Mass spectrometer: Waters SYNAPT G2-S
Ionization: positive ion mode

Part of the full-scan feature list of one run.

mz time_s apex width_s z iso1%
166.102 10 5.9e2 88 - -
139.044 12 1.5e3 15 - -
487.520 19 1.2e3 20 - -
339.230 21 1.7e3 13 1 37
187.139 31 7.4e2 64 - -
89.100 33 6.3e2 51 - -
693.203 39 6.3e2 51 - -
135.037 42 6.1e2 66 - -
144.096 44 1.8e3 9 - -
429.099 44 5.7e2 32 - -
281.049 48 9.7e2 41 - -
981.321 50 2.2e3 64 - -
269.097 50 1.2e3 60 - -
818.395 50 6.0e2 28 - -
240.229 55 1.5e3 45 - -
480.316 55 1.2e3 17 - -
611.202 61 8.1e2 54 - -
297.182 61 5.7e2 24 - -
1054.346 63 8.8e2 51 - -
516.308 66 7.3e2 13 - -
751.260 70 1.1e3 39 - -
355.074 70 1.1e3 22 - -
400.349 74 1.3e6 7 - -
414.364 74 1.3e4 7 1 25
372.317 76 1.5e6 9 - -
316.250 79 1.2e6 9 1 26
257.173 79 2.2e4 7 - -
286.209 79 1.8e3 11 - -
344.309 79 1.6e3 9 - -
687.234 79 5.6e2 26 - -
316.276 81 2.8e3 10 - -
316.841 81 9.7e2 6 - -
99.085 83 6.1e2 11 - -
288.242 85 2.8e3 17 - -
1054.342 85 7.3e2 11 - -
288.217 92 1.3e6 17 1 25
229.140 92 5.3e4 9 1 12
288.453 92 8.2e3 7 - -
127.105 92 3.3e3 17 - -
289.245 92 1.4e3 7 - -
288.908 92 1.3e3 11 - -
288.735 92 1.1e3 13 - -
288.838 92 1.0e3 11 - -
288.668 92 9.6e2 7 - -
288.780 92 8.8e2 13 - -
288.879 92 6.6e2 11 - -
366.197 92 5.9e2 11 - -
288.760 94 1.2e3 13 - -
288.430 94 8.5e2 15 - -
288.789 94 8.2e2 9 - -
288.636 94 6.6e2 7 - -
288.561 94 5.9e2 15 - -
984.325 96 5.8e2 20 - -
162.107 98 5.8e5 11 1 6
103.032 98 2.9e4 11 1 4
102.084 98 7.8e3 11 - -
60.074 98 4.2e3 19 - -
362.372 98 9.5e2 58 - -
330.230 98 8.7e2 11 - -
144.096 106 1.2e4 11 - -
260.185 107 1.3e6 10 1 20
201.108 107 8.6e4 10 1 10
85.021 107 4.9e4 10 1 4
260.409 107 8.8e3 8 - -
99.073 107 3.1e3 10 - -
260.759 107 1.5e3 8 - -
260.706 107 1.3e3 10 - -
261.211 107 1.0e3 8 - -
260.649 107 7.7e2 10 - -
183.096 107 5.8e2 13 - -
260.353 109 1.0e3 8 - -
260.676 109 8.1e2 10 - -
240.229 117 8.7e2 69 - -
212.235 117 7.2e2 19 - -
348.328 117 6.7e2 15 - -
182.185 119 8.5e3 54 - -
687.229 119 9.4e2 11 - -
245.232 119 5.7e2 15 - -
302.196 121 1.4e3 13 1 26
362.221 123 6.4e2 8 - -
150.107 125 6.8e2 33 - -
215.219 125 6.4e2 37 - -
99.085 126 6.7e2 33 - -
910.283 126 6.4e2 13 - -
146.159 132 2.8e3 45 1 10
166.102 132 5.8e2 64 - -
72.073 134 1.5e3 41 - -
118.080 134 1.5e3 66 - -
281.051 134 8.2e2 18 - -
346.222 136 7.2e2 16 - -
261.130 138 6.9e2 26 - -
947.325 141 7.6e2 13 1 93
833.274 143 7.3e3 218 1 80
832.273 145 8.2e3 241 - -
911.297 145 8.0e2 11 1 49
1128.362 145 7.0e2 18 - -
346.226 145 6.2e2 13 - -
570.611 147 5.8e2 35 - -
481.321 149 5.7e2 10 - -
218.135 154 2.3e3 7 - -
